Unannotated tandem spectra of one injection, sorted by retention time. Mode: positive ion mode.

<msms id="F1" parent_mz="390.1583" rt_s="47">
<mz>251.0914 252.0958 152.0563 390.1584 310.1650 207.0655 182.0566 311.1732 175.0382 180.0777 167.0716 153.0601</mz>
<intensity>100.0 23.0 22.2 12.3 7.6 5.7 5.4 4.3 3.3 2.5 2.1 2.1</intensity>
</msms>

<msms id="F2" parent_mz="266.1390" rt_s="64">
<mz>207.0640 163.0387 135.0439 145.0266 208.0683 191.0310 164.0430 117.0331 209.0419 120.0823 136.0500</mz>
<intensity>100.0 89.5 14.0 13.3 8.1 4.1 3.6 3.0 2.7 2.4 2.2</intensity>
</msms>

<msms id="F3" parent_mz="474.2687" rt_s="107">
<mz>251.0915 474.2724 253.1415 472.2180 252.0933 149.0953 191.1072 235.1321 310.1658 165.0915 163.1107 251.0310 127.0399 147.0804 145.0661 192.1084</mz>
<intensity>100.0 64.0 23.4 17.0 13.6 11.2 10.8 8.4 7.1 6.2 4.6 4.5 4.0 3.9 3.6 3.4</intensity>
</msms>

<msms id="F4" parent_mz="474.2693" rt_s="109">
<mz>251.0910 474.2693 253.1424 472.2184 252.0933 149.0972 191.1071 310.1626 235.1324 251.0481 254.1423 171.0719 165.0892 253.0926</mz>
<intensity>100.0 47.3 20.6 17.9 11.8 9.6 9.1 5.6 4.1 3.7 3.2 2.9 2.4 2.2</intensity>
</msms>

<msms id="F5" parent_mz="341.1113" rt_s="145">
<mz>238.0467 297.1196 179.0648 141.9791 239.0502 228.0597 168.9903 205.0683 299.1139 112.0223 153.0480 166.0553 137.0158 254.0414 298.1181 180.0643 121.0871 127.0321 143.9905 151.0368 233.1834 164.0396 152.0378</mz>
<intensity>100.0 47.6 21.5 11.6 11.3 10.5 9.8 8.0 7.6 7.6 5.5 4.3 4.3 4.0 4.0 3.9 3.7 3.5 3.5 3.5 3.5 3.3 3.3</intensity>
</msms>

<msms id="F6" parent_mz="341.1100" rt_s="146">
<mz>238.0467 297.1206 179.0632 168.9907 239.0508 228.0646 180.0682 299.1180 141.9787 298.1237 240.0423 137.0183 254.0404 233.1754 127.0324 153.0488 143.9923 112.0212 205.0636 153.0115 165.0457 121.0885 118.0675 120.0818 145.0778 142.9793 135.0944 166.0563 125.0173 204.0632 83.9905 162.1064 206.1650 181.0614 164.0413 152.0493</mz>
<intensity>100.0 58.3 34.7 16.1 11.1 10.2 7.4 6.8 6.7 6.3 6.2 5.6 5.6 5.1 4.8 4.7 4.5 4.5 3.9 3.8 3.6 3.3 3.2 3.1 3.0 2.8 2.8 2.8 2.8 2.7 2.7 2.6 2.5 2.5 2.2 2.2</intensity>
</msms>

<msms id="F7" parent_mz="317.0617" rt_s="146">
<mz>107.0497 107.9929 130.0511 211.0209 149.0603 177.0325 108.0516 139.0199 131.0467 112.0400 160.0074</mz>
<intensity>100.0 27.9 24.2 16.3 12.6 9.4 9.0 6.7 5.4 5.3 5.3</intensity>
</msms>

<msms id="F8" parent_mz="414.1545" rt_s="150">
<mz>275.1253 414.1560 136.0610 162.0416 235.1325 276.1273 281.1007 355.0863 280.1882 147.0806 302.1743 149.0959 236.1377 99.0452 277.1320 294.2003 257.1181 157.1026</mz>
<intensity>100.0 60.4 33.5 25.4 24.8 18.6 9.4 7.5 6.2 5.2 5.1 5.0 4.5 4.2 3.4 3.3 2.8 2.4</intensity>
</msms>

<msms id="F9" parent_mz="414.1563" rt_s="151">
<mz>275.1258 414.1556 235.1340 276.1295 136.0596 162.0405 280.1912 257.1152 356.0886 281.0990 149.0961 355.0819 131.0802 294.2021 145.1034</mz>
<intensity>100.0 63.3 25.2 17.4 12.6 9.2 6.0 4.2 4.1 3.6 3.5 3.3 2.7 2.7 2.3</intensity>
</msms>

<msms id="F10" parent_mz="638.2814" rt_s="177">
<mz>221.0811 638.2822 579.2082 222.0848 580.2081 177.0538 223.0870</mz>
<intensity>100.0 25.1 24.0 15.6 10.8 2.7 2.2</intensity>
</msms>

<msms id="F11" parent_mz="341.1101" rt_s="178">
<mz>238.0472 297.1197 179.0642 168.9906 239.0472 240.0456 228.0613 180.0704 141.9771 153.0470 298.1227 112.0210 137.0150 205.0668 120.0807 254.0438 143.9895 162.1028 233.1768 166.0570 125.0166 147.0894 299.1157 152.0498 164.0409 121.0852 170.9861 127.0340 146.0849 322.1370 174.1023</mz>
<intensity>100.0 53.6 28.9 15.1 10.6 9.7 9.6 8.1 8.0 7.6 7.1 5.0 4.8 4.3 4.3 4.1 3.7 3.4 3.2 3.2 3.0 2.9 2.9 2.8 2.7 2.5 2.5 2.3 2.3 2.1 2.0</intensity>
</msms>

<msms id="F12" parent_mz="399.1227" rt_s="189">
<mz>133.0434 399.1205 339.1062 105.0334 288.2010 134.0450 135.0402 250.0799 136.0747 251.0922 204.0783 340.1144 86.0966 129.1012 110.0724 115.0886 229.1566 230.1437 106.0368</mz>
<intensity>100.0 17.4 16.6 13.4 13.0 9.8 9.5 9.4 9.2 7.7 6.6 6.1 5.3 4.7 4.5 3.9 3.8 3.8 3.8</intensity>
</msms>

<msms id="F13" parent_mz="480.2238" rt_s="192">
<mz>225.0759 226.0790 181.0493 480.2240 182.0520</mz>
<intensity>100.0 13.1 13.0 3.7 2.1</intensity>
</msms>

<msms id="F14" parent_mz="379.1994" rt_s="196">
<mz>243.0871 377.1455 186.1234 120.0808 172.0858 244.0904 216.0793 141.1013 152.0722 169.0956 200.0826 166.0904 129.1031 359.1351 235.1045 127.0835 214.1186 86.0960 217.0907 136.0701 213.1014 234.1210</mz>
<intensity>100.0 39.6 21.0 16.4 15.3 13.4 10.5 9.7 8.0 7.5 7.2 6.8 6.7 6.6 6.0 5.7 4.9 4.9 4.3 4.2 3.0 2.8</intensity>
</msms>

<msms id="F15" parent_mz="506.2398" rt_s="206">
<mz>221.0808 135.0386 222.0843 207.0645 133.0424 175.0375 173.1302 177.0531 129.1028 225.0768 503.1616 447.1590 209.0723 208.0682 506.2342 119.0485 86.0975 110.0687 201.1248 120.0640 134.0460 84.0812 120.0835 176.0457 136.0737 145.0337 382.1784 504.1583 504.2365 251.0964 178.0606 130.0503 295.1674 181.0520</mz>
<intensity>100.0 16.0 14.8 14.0 12.8 8.9 7.3 7.0 6.7 6.5 6.0 5.9 5.9 5.8 5.2 4.9 4.5 4.4 4.1 3.9 3.8 3.7 3.1 3.1 3.0 3.0 2.9 2.9 2.7 2.7 2.5 2.4 2.4 2.2</intensity>
</msms>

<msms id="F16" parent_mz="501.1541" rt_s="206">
<mz>133.0425 207.0654 175.0397 501.1542 147.0438 208.0688 295.0979 221.0824 134.0447 119.0492 177.0545 135.0384 351.1060 176.0430 173.1288 86.0969 201.1244</mz>
<intensity>100.0 90.6 34.3 25.0 10.9 10.9 6.7 6.2 6.1 5.4 3.9 3.5 3.4 3.3 3.3 2.5 2.0</intensity>
</msms>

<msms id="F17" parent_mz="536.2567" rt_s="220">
<mz>251.0915 272.1237 252.0952 187.1073 343.1975 157.0980 295.1887 273.1264 207.0643 536.2497 265.1537 371.1938 72.0825 244.1284 166.0869 200.1412 215.1016 120.0800 129.1014 175.0378 253.0978</mz>
<intensity>100.0 41.4 16.0 13.8 13.1 8.1 5.6 5.6 5.0 4.4 4.0 3.8 3.8 3.8 3.7 3.2 2.6 2.4 2.3 2.2 2.2</intensity>
</msms>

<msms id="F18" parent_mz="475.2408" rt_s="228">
<mz>221.0810 415.1405 416.1443 201.1245 166.0869 120.0793 222.0822 177.0534 151.0396 177.1029 107.0504 148.0508 312.1278 129.1002 223.1063 86.0965 203.1040 145.0278 220.0756 192.0444 417.1444 385.1260 206.0556 141.1012 139.9672 242.9952 234.0918 400.2041 197.1277 372.1971 217.1326 135.0445 245.1321 178.0568 413.1808 121.0840</mz>
<intensity>100.0 63.0 19.4 15.1 15.0 14.2 12.8 11.2 10.4 6.7 5.4 5.2 5.0 5.0 5.0 4.1 4.1 4.0 4.0 3.9 3.8 3.8 3.4 3.3 3.0 3.0 3.0 2.7 2.6 2.6 2.6 2.6 2.5 2.5 2.4 2.4</intensity>
</msms>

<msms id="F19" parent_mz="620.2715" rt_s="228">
<mz>381.1340 561.1980 540.0062 382.1382 620.2708 562.2015 477.9903 558.0179 475.9927 393.9712 455.9881 413.9775 369.1362 383.1414 415.9723 541.0084 399.1447 331.9522 351.9614 563.2061 309.1105 353.9560 559.0215 400.1472 289.9443 291.9391 457.9833</mz>
<intensity>100.0 60.3 50.3 28.5 22.0 18.9 18.4 16.4 11.1 8.0 7.8 7.4 7.0 6.6 6.1 5.8 5.4 5.2 3.8 3.5 3.0 2.7 2.6 2.5 2.5 2.1 2.0</intensity>
</msms>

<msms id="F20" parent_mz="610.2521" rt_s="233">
<mz>610.2511 220.1195 238.1297 344.1714 504.2100 192.1251 221.1234 505.2108 326.1619 345.1751 133.0845 191.0940 107.0481 239.1321 177.1121 297.1353 89.0602 591.3607 309.1692 298.1703 193.1265 178.0716 133.0448 150.0755 506.2132 105.0348 327.1613</mz>
<intensity>100.0 89.6 70.4 48.3 37.4 29.7 13.1 12.5 11.4 10.6 9.5 9.0 6.6 6.6 6.6 4.6 4.4 3.7 3.4 3.2 3.1 2.9 2.8 2.7 2.5 2.0 1.8</intensity>
</msms>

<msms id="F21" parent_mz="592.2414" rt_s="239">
<mz>592.2407 486.1987 487.2023 148.0620 220.1194 488.2034 202.1089</mz>
<intensity>100.0 97.0 25.9 17.3 12.2 4.7 3.5</intensity>
</msms>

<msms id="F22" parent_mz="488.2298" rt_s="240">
<mz>411.1442 429.1561 412.1491 399.1474 430.1591 339.1252 221.0811 488.2264 307.0978 357.1360 413.1530 400.1474 396.1234 225.0756 167.0713 191.0698 110.0713 380.1260 275.0841 335.0858 192.0770 335.1296 326.1762 321.1108 320.1054 201.1237 324.0942 381.0983 384.1148 120.0827 313.1081 379.1144 292.0746 222.0817 129.1026 385.1271</mz>
<intensity>100.0 39.3 29.4 29.2 15.9 15.5 13.3 13.0 10.6 8.9 7.9 7.8 7.5 7.0 6.4 5.7 4.9 4.5 4.3 3.6 3.6 3.5 3.4 3.3 3.2 3.0 2.9 2.9 2.9 2.9 2.9 2.8 2.8 2.8 2.7 2.7</intensity>
</msms>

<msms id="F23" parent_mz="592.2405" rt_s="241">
<mz>486.1990 592.2400 487.2004 148.0623 220.1196 202.1089 223.0762 326.1626 488.1949 159.0899 129.1003 445.2456 120.0812 130.0477 486.1095 136.0650 589.2522 215.1431 221.1198 160.0601 261.1382 308.1427 443.2560 418.1629 149.0660 313.1126 327.1649 86.0965 365.1424 233.1325</mz>
<intensity>100.0 97.2 31.4 25.5 18.6 8.5 8.0 4.5 3.9 3.9 3.9 3.0 2.9 2.8 2.7 2.6 2.3 2.3 2.3 2.2 2.2 2.2 2.2 2.2 2.2 2.2 2.1 2.1 2.0 2.0</intensity>
</msms>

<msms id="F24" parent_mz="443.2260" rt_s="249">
<mz>443.2258 311.1836 312.1872 293.1710 441.2046 86.0970</mz>
<intensity>100.0 73.9 13.8 7.4 2.3 1.7</intensity>
</msms>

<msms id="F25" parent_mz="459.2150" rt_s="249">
<mz>251.0916 252.0941 381.1346 255.0655 207.0662 369.1342 175.0393 399.1464 382.1386 253.0966</mz>
<intensity>100.0 17.6 11.0 8.3 8.1 4.6 4.1 3.1 3.0 2.3</intensity>
</msms>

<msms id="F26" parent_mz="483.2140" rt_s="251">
<mz>214.0861 251.0909 483.2128 215.0901 310.1656 170.0604 252.0947 107.0480 120.0801 481.2413</mz>
<intensity>100.0 47.1 23.5 16.6 8.8 5.7 5.5 3.2 2.8 2.3</intensity>
</msms>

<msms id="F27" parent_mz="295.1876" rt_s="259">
<mz>295.1878 189.0538 131.0510 107.0488</mz>
<intensity>100.0 16.7 4.0 3.1</intensity>
</msms>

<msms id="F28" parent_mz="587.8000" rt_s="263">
<mz>333.0628 334.0674 337.1021 188.0722 129.1048 286.1414 86.0971 335.0583 201.1252 255.0638 189.1220 159.0917 302.2109 277.0461 132.1015 84.0822 205.0973 146.0581 558.0203 318.1737 143.1186 274.0430 130.1047 335.0049 173.1295 338.1063 284.1345 335.1866 329.0327 349.0024</mz>
<intensity>100.0 16.1 12.1 11.5 8.6 8.5 8.5 7.6 6.8 6.1 4.3 3.8 3.8 3.4 3.4 3.4 3.3 3.1 3.0 2.9 2.7 2.7 2.6 2.5 2.5 2.2 2.1 2.1 2.0 2.0</intensity>
</msms>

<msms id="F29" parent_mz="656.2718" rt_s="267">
<mz>195.0654 207.0652 656.2708 179.0700 196.0694 147.0438 597.1980 151.0393 598.2012 403.1408 208.0695 175.0395 119.0497</mz>
<intensity>100.0 31.1 18.0 11.8 11.1 11.0 10.3 8.6 4.4 4.3 3.8 3.0 2.5</intensity>
</msms>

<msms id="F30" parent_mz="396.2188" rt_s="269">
<mz>157.0170 158.0233 194.1281 396.2157 261.1829 311.1651 262.1850 159.0113 126.0651 263.1963 156.9738 195.1283</mz>
<intensity>100.0 31.9 27.3 18.4 12.5 5.3 5.0 4.2 4.2 4.1 2.8 2.3</intensity>
</msms>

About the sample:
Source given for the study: food metagenome
Mass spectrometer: maXis
Study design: Global FoodOmics survey of thousands of food and beverage samples, ethanol-extracted and profiled by untargeted LC-MS/MS. It includes a cider fermentation time series of apple juice and skin sampled over fermentation days across orchards and apple varieties.
Material: food
Method: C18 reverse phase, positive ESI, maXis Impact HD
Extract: ethanol-water
Project: GFOP - Food - Plate1-26;28
Tags: Food, Global FoodOmics, GFOP, Beverage
Repository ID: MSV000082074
